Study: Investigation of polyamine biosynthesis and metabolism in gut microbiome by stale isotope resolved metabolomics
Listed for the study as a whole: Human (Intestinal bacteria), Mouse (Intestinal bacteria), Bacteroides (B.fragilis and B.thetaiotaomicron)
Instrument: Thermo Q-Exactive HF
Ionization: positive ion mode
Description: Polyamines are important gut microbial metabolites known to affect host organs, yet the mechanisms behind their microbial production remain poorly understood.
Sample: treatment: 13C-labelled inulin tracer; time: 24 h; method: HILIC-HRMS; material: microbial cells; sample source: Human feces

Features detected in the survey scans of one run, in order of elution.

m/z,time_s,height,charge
200.1029,317,3.0e5,-
251.6706,317,2.8e5,-
295.1286,317,2.4e5,-
132.1170,317,2.1e5,-
526.2615,317,2.9e5,-
132.1161,317,2.4e5,-
80.0500,317,2.5e6,-
70.0658,318,3.1e5,-
371.1007,318,7.0e5,1
112.0507,318,6.2e5,-
80.0501,318,2.7e6,-
132.0977,318,1.3e6,-
133.0857,319,1.5e6,-
70.0658,319,4.3e5,-
99.0808,319,2.4e5,-
74.0971,320,1.5e6,-
72.0814,320,8.9e5,-
164.0373,320,3.3e5,-
86.1001,320,2.7e5,-
147.0762,321,1.2e6,-
111.0555,321,2.8e5,-
72.0815,322,7.1e5,-
150.0663,323,1.9e6,-
127.0502,323,9.7e5,-
146.0269,323,9.3e5,-
134.0350,323,8.3e5,-
192.0887,323,6.8e5,1
282.1194,323,5.4e5,1
150.0517,323,5.4e5,-
131.0452,323,5.0e5,-
70.0658,323,4.4e5,-
119.0162,323,4.1e5,-
118.0819,323,3.3e5,-
216.0976,323,2.7e5,-
177.0949,323,2.2e5,-
319.2838,323,2.1e5,-
287.1360,324,4.8e5,-
201.0868,324,2.9e5,-
219.1166,324,2.4e5,-
192.0324,324,2.3e5,-
377.2212,325,5.0e5,-
72.0814,326,5.1e5,-
118.0817,326,2.7e5,-
74.0607,326,2.5e6,-
218.1133,327,2.2e6,-
266.2076,327,7.8e5,1
102.0553,327,6.4e5,-
204.0977,327,5.1e5,-
132.1408,327,2.6e5,-
130.0499,327,2.6e6,-
264.2009,327,2.1e6,-
136.0214,327,1.9e6,-
152.0736,327,1.6e6,-
166.0531,327,1.2e6,-
371.1008,327,6.7e5,1
215.1387,327,4.4e5,-
237.0866,327,3.7e5,-
118.0823,327,3.3e5,1
134.0311,327,2.8e5,-
485.2503,327,2.7e5,-
118.0322,327,2.3e5,-
135.1117,327,2.3e5,-
200.1643,327,2.3e5,-
121.0319,328,2.1e5,-
80.0500,328,2.1e6,-
70.0658,328,4.1e5,-
61.0404,328,4.1e5,-
265.2042,329,1.6e6,-
132.0967,329,9.5e5,-
319.1607,329,9.3e5,-
373.2551,329,9.0e5,-
132.0976,329,8.6e5,-
151.0577,329,8.5e5,-
150.0530,329,6.9e5,-
153.0682,329,3.3e5,-
150.0087,329,3.2e5,-
260.1955,329,2.7e5,-
330.2018,329,2.5e5,-
430.3020,329,2.0e5,-
150.0522,330,7.7e5,-
105.0565,330,2.5e5,-
80.0500,331,1.6e6,-
130.0498,331,1.8e6,1
70.0658,331,3.7e5,-
133.1077,331,3.3e5,-
139.0977,331,2.1e5,-
259.1779,332,2.4e5,-
69.0706,332,3.9e5,-
700.3679,332,2.0e5,-
106.0489,332,2.0e5,-
118.0817,332,4.1e5,-
200.1028,332,2.4e5,-
150.0531,333,5.7e5,-
70.0658,333,3.0e5,-
150.1082,333,2.8e5,-
150.0103,333,2.6e5,-
132.0969,334,1.0e6,-
118.0822,334,7.5e5,-
102.0375,334,6.9e5,-
72.0814,334,6.3e5,-
120.0478,334,4.2e5,-
132.0605,334,4.1e5,-
120.0807,334,3.3e5,-
345.2490,334,1.9e6,1
375.2596,334,1.3e6,1
377.2664,334,7.4e5,1
379.2732,334,3.0e5,-
423.2597,334,2.9e5,-
380.2766,334,2.2e5,-
74.0971,335,1.1e6,-
70.0658,335,3.1e5,-
136.1152,335,2.5e5,-
207.0973,336,7.5e5,-
359.2395,336,6.7e5,-
416.2863,336,4.0e5,-
699.8663,336,2.8e5,-
332.2006,336,2.0e5,-
150.0533,337,2.9e5,-
152.0736,337,1.3e6,-
118.0819,337,1.1e6,-
59.0737,337,2.4e5,-
132.0970,338,6.5e5,-
74.0971,338,1.0e6,-
73.0655,339,2.3e6,-
118.0822,339,1.6e6,-
152.0736,339,1.6e6,-
150.0665,339,1.6e6,-
101.0600,339,8.7e5,-
118.0531,339,5.6e5,-
70.0658,339,4.5e5,-
118.0503,339,2.6e5,-
99.0808,339,2.1e5,-
132.0627,339,2.1e5,-
100.0397,340,2.1e5,-
59.0738,341,3.1e5,-
414.2704,341,2.1e5,-
330.2019,341,2.2e5,-
73.0655,342,2.1e6,-
150.0668,342,2.0e6,-
118.0820,342,1.9e6,-
136.0214,342,1.6e6,-
133.0858,342,1.5e6,-
118.0899,342,1.4e6,-
118.0519,342,9.2e5,-
60.0452,342,9.0e5,-
118.0920,342,6.9e5,-
88.0762,342,6.9e5,-
70.0659,342,5.1e5,-
88.1125,342,3.9e5,-
231.0972,342,3.6e5,-
79.0218,342,3.5e5,-
182.0672,342,3.3e5,-
100.0397,342,2.7e5,-
132.0564,342,2.5e5,-
87.0445,342,2.4e5,-
219.2065,342,2.3e5,-
111.0554,342,2.3e5,-
90.0554,342,2.3e5,-
115.0755,342,2.2e5,-
130.0498,342,2.3e6,-
72.0815,342,1.3e6,-
119.0835,342,1.2e6,-
173.1283,342,6.2e5,-
113.1075,342,2.2e5,-
451.2658,343,4.3e5,-
59.0738,343,3.6e5,-
99.0808,344,2.5e5,-
137.0457,344,2.7e6,-
150.0669,344,2.3e6,-
331.2335,344,2.2e6,1
173.0920,344,2.1e6,-
176.0916,344,2.0e6,1
235.1648,344,1.6e6,1
147.0763,344,1.3e6,-
184.0637,344,1.3e6,-
203.1024,344,9.8e5,1
269.0877,344,9.1e5,-
175.0712,344,8.7e5,1
248.1238,344,7.9e5,-
231.1700,344,7.7e5,-
391.2334,344,5.0e5,-
132.0564,344,4.3e5,-
314.1454,344,3.6e5,-
241.1543,344,3.4e5,-
135.1015,344,3.0e5,-
296.2583,344,2.9e5,-
239.1386,344,2.7e5,-
253.0927,344,2.6e5,-
230.1133,344,2.3e5,-
291.2163,344,2.2e5,-
128.0707,344,2.2e5,-
155.0925,344,2.1e5,-
219.1337,344,2.0e5,-
70.0658,346,3.1e5,-
59.0738,346,2.8e5,-
72.0815,347,1.0e6,-
187.1076,347,2.6e5,-
130.0499,348,2.4e6,-
118.1197,348,6.1e5,-
115.0869,348,3.9e5,-
74.0971,350,1.1e6,-
70.0658,351,4.0e5,-
80.0501,352,2.2e6,-
112.0508,352,1.8e6,1
84.0813,352,4.0e5,-
130.0499,353,2.5e6,-
150.0670,353,2.2e6,-
127.0727,353,1.9e6,1
525.3392,353,1.8e6,1
205.1456,353,1.7e6,-
203.1389,353,1.3e6,1
266.1245,353,1.2e6,1
160.0948,353,1.1e6,1
263.1731,353,8.9e5,2
146.0599,353,8.2e5,-
206.1489,353,7.0e5,-
175.0865,353,6.6e5,-
152.0566,353,6.0e5,-
393.2239,353,3.6e5,1
365.2179,353,3.5e5,-
134.0632,353,3.2e5,-
158.0838,353,2.8e5,-
164.0916,353,2.7e5,-
205.1071,353,2.6e5,-
160.0756,353,2.2e5,-
319.2840,353,2.2e5,-
341.2179,353,2.1e5,-
284.1351,353,3.0e5,-
207.1039,353,2.8e5,-
114.0575,353,2.7e5,-
207.1523,353,2.7e5,-
130.0499,355,2.4e6,-
289.9640,355,2.0e5,-
144.1382,355,1.9e6,-
86.0970,355,8.7e5,-
409.1869,355,4.8e5,-
70.0658,355,3.4e5,-
118.0829,355,2.9e5,-
275.1549,358,2.1e5,-
133.0859,358,1.0e6,-
234.1082,358,4.0e5,-
70.0659,358,3.8e5,-
267.1085,358,2.4e5,-
221.0918,358,7.4e5,1
118.0654,358,2.5e5,-
206.0944,358,2.2e5,-
144.1382,359,2.3e6,1
152.0737,359,2.2e6,-
136.0215,359,1.8e6,-
252.1088,359,1.5e6,1
130.0651,359,7.3e5,-
154.0722,359,7.0e5,-
157.0760,359,6.1e5,-
144.0807,359,6.0e5,-
132.0808,359,5.9e5,-
219.0762,359,4.6e5,-
237.0867,359,3.7e5,-
132.0565,359,3.5e5,-
158.0838,359,3.3e5,-
191.0813,359,2.9e5,-
80.0501,360,2.7e6,-
138.0549,360,9.3e5,-
144.1018,360,4.8e5,-
79.0218,360,4.8e5,-
70.0658,360,4.5e5,-
100.0397,360,2.6e5,-
118.0500,360,2.4e5,-
192.0775,360,2.3e5,-
87.0446,360,2.2e5,-
224.1269,360,2.0e5,-
446.2428,360,1.4e6,-
152.0737,361,1.9e6,-
70.0658,362,2.8e5,-
371.1008,363,6.3e5,1
145.0783,365,1.1e6,-
152.0737,366,2.2e6,1
150.0670,366,2.2e6,-
84.0450,366,5.3e5,-
70.0659,366,4.3e5,-
132.0565,366,3.3e5,-
447.2464,366,3.1e5,-
120.0656,366,2.5e5,-
628.3117,366,8.8e5,1
138.0549,368,2.5e6,1
152.0738,368,2.2e6,-
136.0215,368,1.9e6,-
145.0784,368,1.6e6,-
157.0971,368,1.5e6,1
130.1590,368,1.2e6,-
223.6250,368,9.1e5,-
186.1852,368,7.0e5,1
204.0978,368,5.5e5,-
268.1038,368,4.9e5,1
134.0632,368,3.7e5,-
70.0659,368,3.7e5,-
144.0750,368,2.2e5,-
130.0499,369,2.7e6,-
138.0549,370,2.0e6,-
402.2707,370,2.2e5,1
104.0709,371,1.8e6,-
70.0659,371,4.5e5,-
273.1205,371,2.1e5,-
118.0820,372,2.4e5,-
216.0977,374,1.7e6,1
138.0549,374,1.4e6,-
236.1490,374,7.5e5,1
118.0822,374,3.7e5,-
294.1810,374,3.1e5,-
344.1812,374,3.0e5,1
148.0967,375,2.5e6,-
148.0426,375,1.4e6,-
147.0763,375,8.3e5,-
230.1133,375,7.0e5,-
199.0713,375,6.1e5,-
227.6545,375,5.8e5,2
70.0659,375,5.2e5,-
432.2813,375,2.7e5,1
371.1009,376,6.3e5,1
132.0565,376,3.2e5,-
389.2501,376,1.0e6,-
454.3019,376,5.1e5,1
322.1869,376,3.3e5,1
121.0964,378,2.5e5,-
74.0971,378,1.5e6,-
120.0930,378,9.8e5,-
60.0452,378,7.3e5,-
122.0997,378,6.4e5,-
156.0767,378,5.9e5,-
70.0658,378,5.6e5,-
88.1125,378,3.8e5,-
118.0519,378,3.2e5,-
74.0881,378,2.6e5,-
76.0948,378,2.2e5,-
118.0933,378,2.0e5,-
148.0425,380,1.4e6,1
170.0923,380,6.8e5,-
182.0811,380,4.8e5,-
132.0565,380,3.2e5,-
395.2283,380,3.2e5,-
246.1809,380,3.1e5,-
454.2317,380,2.0e5,-
118.0820,381,7.3e5,-
118.1200,381,3.4e5,-
331.2335,382,1.7e6,-
354.1792,382,5.0e5,-
486.3113,382,3.1e5,-
305.1452,382,2.2e5,-
362.2482,382,2.0e5,-
333.2402,382,2.4e5,-
119.0834,383,3.6e5,-
121.0963,383,2.2e5,-
80.0501,383,2.7e6,-
200.1756,383,2.3e6,1
152.0737,383,2.1e6,-
202.1823,383,2.0e6,1
132.1019,383,1.4e6,-
359.2396,383,1.1e6,1
146.1174,383,7.6e5,-
117.0741,383,6.9e5,-
70.0658,383,6.7e5,-
118.0821,383,6.7e5,-
150.0582,383,5.2e5,-
118.0920,383,3.1e5,-
145.0970,383,2.8e5,-
195.1289,383,2.5e5,-
205.1008,383,2.0e5,-
243.1575,384,7.7e5,-
133.1335,384,4.5e5,-
274.0918,384,3.6e5,-
192.0323,384,3.4e5,-
332.2371,384,3.2e5,-
70.0659,386,5.3e5,-
80.0501,386,1.7e6,-
148.0966,387,1.0e6,-
146.1538,387,3.7e5,-
152.0737,387,1.4e6,-
130.0498,388,2.1e6,-
166.0531,388,1.0e6,-
104.0709,389,2.4e6,-
119.0834,389,3.3e5,-
104.0710,390,1.8e6,-
70.0658,390,8.2e5,-
249.1092,390,3.1e5,1
485.3077,390,1.4e6,-
430.2444,390,3.9e5,1
251.1160,390,2.0e5,-
74.0971,392,1.6e6,1
112.0508,392,2.3e6,-
152.0737,392,1.8e6,-
70.0658,392,1.5e6,-
132.1019,392,1.2e6,-
156.0767,392,6.4e5,-
147.0763,392,5.8e5,-
487.1779,392,5.5e5,-
119.0834,392,4.4e5,-
151.0704,392,4.2e5,-
123.1031,392,2.7e5,-
148.0426,392,1.6e6,1
136.1063,392,5.3e5,-
194.0845,392,5.2e5,1
